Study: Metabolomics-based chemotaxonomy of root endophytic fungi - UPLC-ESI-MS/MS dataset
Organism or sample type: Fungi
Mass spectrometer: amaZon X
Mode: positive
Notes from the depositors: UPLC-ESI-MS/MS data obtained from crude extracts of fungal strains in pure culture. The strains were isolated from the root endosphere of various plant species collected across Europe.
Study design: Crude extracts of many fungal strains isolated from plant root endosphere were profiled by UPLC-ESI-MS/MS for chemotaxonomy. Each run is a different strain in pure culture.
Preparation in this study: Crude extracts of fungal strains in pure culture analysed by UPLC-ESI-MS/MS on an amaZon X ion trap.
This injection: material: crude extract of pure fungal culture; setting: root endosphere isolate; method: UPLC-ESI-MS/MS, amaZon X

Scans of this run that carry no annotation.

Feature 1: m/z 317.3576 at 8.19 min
236.006(210)
245.065(133)
267.090(228)
273.084(888)
279.226(288)
285.072(999)
297.248(234)
298.239(102)
299.078(187)
300.213(147)

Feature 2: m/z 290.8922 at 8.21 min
135.048(98)
177.082(999)
221.006(395)
245.116(125)
247.131(240)
249.075(118)
261.110(437)
271.067(417)
272.034(98)
273.076(450)

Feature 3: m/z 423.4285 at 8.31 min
245.036(242)
273.065(231)
295.126(337)
377.111(278)
378.190(245)
399.961(276)
404.220(667)
404.870(369)
405.163(999)
406.051(353)

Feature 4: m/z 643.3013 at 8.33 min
333.081(328)
419.197(444)
555.267(476)
556.260(461)
599.186(999)
623.174(653)
624.210(646)
625.148(491)
626.280(586)
627.220(337)

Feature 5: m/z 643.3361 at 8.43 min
509.120(619)
579.075(378)
599.255(999)
607.232(385)
623.227(878)
623.994(454)
624.257(481)
625.161(961)
626.210(506)
627.173(412)

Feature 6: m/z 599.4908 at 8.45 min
511.208(541)
524.428(257)
555.199(292)
556.320(276)
563.202(435)
580.172(498)
580.751(222)
581.140(999)
582.154(471)
589.004(194)

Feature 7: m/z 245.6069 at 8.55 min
107.144(46)
175.089(47)
177.058(57)
203.042(999)
204.046(51)
217.051(119)
221.023(401)
227.038(51)

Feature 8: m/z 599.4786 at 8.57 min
335.200(893)
336.131(758)
555.319(882)
556.262(416)
580.209(514)
580.831(394)
581.196(999)
582.056(582)
582.304(485)
583.196(451)

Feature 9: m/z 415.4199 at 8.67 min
119.086(999)
120.050(99)
126.983(55)
133.097(149)
246.940(106)
277.057(126)
279.086(81)
295.077(226)
296.115(68)
397.203(128)

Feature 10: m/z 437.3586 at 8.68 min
193.029(116)
273.111(102)
303.066(999)
304.013(275)
417.077(318)
418.191(111)
418.714(158)
419.164(440)
420.143(124)
421.263(100)

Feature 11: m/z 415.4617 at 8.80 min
119.084(999)
120.128(225)
133.011(149)
277.086(409)
294.972(398)
357.164(124)
358.210(106)
367.959(140)
397.197(433)
405.130(110)

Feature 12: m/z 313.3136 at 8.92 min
168.991(206)
198.995(477)
205.040(999)
231.957(365)
250.178(145)
293.147(661)
294.123(237)
294.866(142)
295.117(451)
296.032(247)

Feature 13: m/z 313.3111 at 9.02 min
125.154(70)
149.050(81)
153.072(82)
171.091(278)
189.034(184)
205.005(141)
213.096(121)
277.189(530)
293.141(267)
295.164(999)

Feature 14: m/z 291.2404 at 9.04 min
177.107(217)
193.104(141)
203.069(204)
221.034(711)
239.076(138)
245.131(202)
247.110(162)
249.101(194)
271.084(119)
273.092(999)

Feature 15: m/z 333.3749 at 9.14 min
155.015(426)
175.043(115)
195.115(41)
201.010(145)
219.083(999)
220.033(52)
310.117(45)
314.239(58)
315.135(62)

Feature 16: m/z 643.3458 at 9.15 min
317.133(40)
333.111(999)
334.211(144)
528.290(56)
557.141(62)
607.240(52)
625.187(56)
626.154(41)

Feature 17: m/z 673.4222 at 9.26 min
205.036(158)
313.081(301)
421.309(117)
447.263(150)
477.210(796)
478.184(174)
629.277(999)
630.266(310)
655.259(441)
656.234(185)

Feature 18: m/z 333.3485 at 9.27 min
193.070(234)
219.060(597)
260.772(274)
297.124(229)
298.241(472)
304.151(370)
312.678(230)
314.163(999)
315.168(325)
323.098(947)

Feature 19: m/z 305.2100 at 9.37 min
127.065(686)
177.079(166)
203.075(159)
205.016(702)
220.983(80)
223.059(330)
235.060(999)
236.014(105)
273.129(366)
287.161(92)

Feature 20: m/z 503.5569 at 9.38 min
247.163(401)
323.074(150)
460.110(340)
461.130(170)
465.241(239)
481.210(372)
482.241(165)
487.165(999)
487.701(544)
488.184(143)

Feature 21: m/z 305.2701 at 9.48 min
127.072(999)
177.092(287)
187.135(97)
203.054(108)
205.021(919)
223.022(552)
235.041(846)
245.129(111)
273.142(338)
287.037(121)

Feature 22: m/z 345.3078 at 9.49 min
240.219(49)
259.076(179)
264.014(117)
269.139(65)
295.047(161)
301.137(345)
313.096(999)
314.102(173)
327.110(60)

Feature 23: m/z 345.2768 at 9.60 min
240.185(91)
259.058(163)
264.065(112)
301.148(246)
313.097(999)
314.071(281)
323.116(290)
325.116(708)
326.135(146)
327.060(103)

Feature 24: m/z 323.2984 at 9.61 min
127.042(58)
234.072(118)
235.017(287)
273.104(44)
304.053(43)
305.086(999)
306.050(66)

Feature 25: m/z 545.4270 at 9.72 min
353.197(661)
409.207(811)
410.201(169)
471.050(412)
487.061(205)
502.045(272)
503.032(157)
527.325(999)
528.274(293)
529.238(171)

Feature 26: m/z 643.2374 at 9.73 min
273.107(196)
335.103(992)
336.126(197)
345.153(273)
409.170(169)
607.178(136)
623.228(813)
624.206(713)
625.175(999)
626.234(182)

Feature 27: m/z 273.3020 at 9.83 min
139.129(51)
177.034(295)
203.002(999)
203.991(149)
213.106(68)
221.029(390)
227.127(68)
231.124(369)
245.120(61)
255.124(117)

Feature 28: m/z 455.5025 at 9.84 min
177.069(185)
203.041(407)
221.075(106)
247.176(817)
248.165(94)
273.127(999)
274.139(185)
291.094(205)
433.120(125)
446.246(105)

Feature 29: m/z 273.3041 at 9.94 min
107.078(92)
177.069(233)
189.077(93)
203.056(999)
204.091(58)
221.012(410)
227.099(94)
231.070(299)
245.093(145)
255.049(177)

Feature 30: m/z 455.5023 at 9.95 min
203.051(394)
247.113(999)
247.245(166)
248.130(117)
273.102(927)
274.154(153)
291.109(270)
433.231(352)
433.672(185)
437.215(219)

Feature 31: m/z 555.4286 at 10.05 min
269.095(79)
313.090(106)
461.172(135)
479.219(259)
511.229(999)
512.237(287)
523.171(152)
537.191(414)
538.162(117)
539.143(73)

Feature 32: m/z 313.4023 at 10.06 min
232.026(999)
232.983(168)
257.000(137)
269.193(82)
293.029(177)
294.066(180)
294.927(95)
295.113(91)
296.239(336)
299.990(91)

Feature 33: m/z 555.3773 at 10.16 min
479.167(265)
509.179(257)
511.199(593)
512.223(225)
519.174(295)
520.171(175)
523.214(146)
536.294(188)
537.177(999)
538.143(356)

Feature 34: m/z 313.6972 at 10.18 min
231.101(89)
232.040(905)
267.145(95)
270.110(113)
285.117(85)
294.144(141)
295.102(313)
295.277(88)
296.320(999)
306.803(137)

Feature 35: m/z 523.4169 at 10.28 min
269.091(84)
313.116(136)
461.232(64)
479.203(999)
480.220(319)
481.192(53)
505.183(376)
506.171(121)

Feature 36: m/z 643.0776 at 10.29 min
351.109(457)
552.117(466)
579.344(374)
596.047(390)
597.194(871)
599.293(693)
613.272(481)
623.185(999)
624.333(760)
625.252(680)

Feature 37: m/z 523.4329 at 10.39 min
269.149(84)
313.115(95)
461.158(60)
479.220(999)
480.216(246)
481.158(95)
489.242(52)
505.151(280)
506.200(75)
507.270(66)

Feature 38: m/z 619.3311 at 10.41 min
381.165(154)
531.280(416)
557.231(513)
558.243(191)
575.247(999)
576.259(218)
577.247(123)
600.172(124)
601.179(714)
602.238(272)

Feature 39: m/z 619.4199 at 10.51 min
313.092(167)
531.288(446)
532.259(150)
557.245(520)
558.245(193)
575.240(826)
576.208(345)
583.188(178)
601.197(999)
602.192(397)

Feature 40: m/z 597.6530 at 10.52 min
517.269(136)
533.288(224)
535.225(246)
543.204(215)
551.224(710)
552.245(211)
561.211(999)
562.203(430)
579.180(538)
580.178(178)

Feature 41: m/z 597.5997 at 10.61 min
517.190(100)
533.210(144)
535.266(140)
543.203(147)
551.219(420)
552.221(226)
561.219(999)
562.186(263)
579.161(463)
580.197(128)

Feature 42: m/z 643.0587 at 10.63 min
483.307(534)
551.166(493)
556.260(451)
561.270(943)
579.196(787)
597.230(999)
599.256(677)
623.308(717)
624.222(661)
625.330(840)

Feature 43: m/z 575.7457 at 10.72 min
455.323(542)
487.236(224)
513.185(261)
531.224(731)
532.196(232)
541.167(500)
547.238(249)
557.169(838)
558.157(320)
559.196(999)

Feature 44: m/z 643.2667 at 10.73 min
273.148(329)
290.134(458)
351.059(378)
404.787(426)
405.169(678)
561.278(999)
599.165(462)
623.221(794)
624.172(311)
625.231(341)

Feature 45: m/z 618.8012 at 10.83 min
365.130(247)
529.262(539)
555.229(458)
556.180(213)
557.229(221)
573.189(999)
574.205(296)
575.217(497)
599.193(503)
601.160(385)

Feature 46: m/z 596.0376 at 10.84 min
509.213(136)
515.238(131)
541.206(224)
559.199(999)
559.800(109)
560.189(452)
561.171(329)
577.165(767)
578.223(170)
579.174(272)

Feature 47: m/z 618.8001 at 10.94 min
329.095(510)
349.187(467)
365.138(706)
529.240(421)
555.234(525)
557.240(377)
573.208(999)
575.234(950)
599.174(781)
601.209(814)

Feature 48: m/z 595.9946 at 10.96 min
307.078(139)
541.191(245)
551.239(137)
559.200(984)
559.859(175)
560.180(328)
561.204(668)
577.205(999)
578.197(346)
579.161(602)

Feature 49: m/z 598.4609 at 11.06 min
307.073(302)
551.248(226)
552.228(138)
561.173(917)
562.179(275)
579.175(999)
579.570(152)
579.988(199)
580.270(266)
581.148(131)

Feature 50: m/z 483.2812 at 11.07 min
217.140(93)
251.109(144)
407.121(130)
437.242(121)
439.237(215)
463.257(100)
464.068(105)
465.277(999)
466.223(293)
467.236(203)

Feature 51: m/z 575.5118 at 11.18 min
241.038(132)
285.071(209)
313.144(216)
321.141(165)
487.237(496)
513.249(233)
514.262(140)
531.221(999)
532.208(346)
557.211(290)

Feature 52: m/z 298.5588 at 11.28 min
183.209(441)
191.147(320)
227.147(837)
245.210(539)
263.032(999)
269.178(558)
278.251(380)
278.835(678)
279.237(481)
281.179(715)

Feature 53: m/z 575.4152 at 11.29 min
313.124(197)
487.269(463)
488.263(162)
513.207(271)
530.263(275)
531.216(999)
532.209(323)
556.226(133)
557.196(268)
558.177(187)

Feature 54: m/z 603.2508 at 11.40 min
313.094(223)
383.155(245)
515.307(226)
541.235(162)
559.225(999)
560.290(336)
575.187(206)
584.235(181)
585.195(675)
586.202(282)

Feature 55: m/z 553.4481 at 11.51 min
245.119(77)
263.105(85)
273.082(59)
507.273(114)
508.226(77)
517.197(487)
518.232(187)
534.354(65)
535.188(999)
536.173(295)

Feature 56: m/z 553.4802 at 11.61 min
371.165(107)
473.297(89)
489.226(114)
507.168(148)
517.212(696)
518.225(283)
534.216(228)
535.170(999)
535.642(108)
536.171(261)

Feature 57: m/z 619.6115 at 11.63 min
313.080(252)
329.013(205)
349.159(215)
531.250(363)
557.191(543)
575.228(569)
576.406(247)
600.275(577)
601.224(999)
603.167(313)

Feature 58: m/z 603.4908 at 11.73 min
269.115(138)
313.108(695)
349.152(294)
515.241(546)
516.323(217)
541.243(246)
542.200(139)
559.256(999)
560.237(448)
585.210(410)

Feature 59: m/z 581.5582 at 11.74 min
203.009(207)
273.094(376)
291.120(506)
527.210(141)
535.250(382)
545.222(671)
546.258(287)
562.889(160)
563.216(999)
564.129(258)

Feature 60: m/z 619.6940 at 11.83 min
242.991(233)
269.979(281)
302.084(392)
313.366(307)
328.107(956)
437.154(380)
499.491(808)
541.022(280)
575.365(999)
601.428(292)
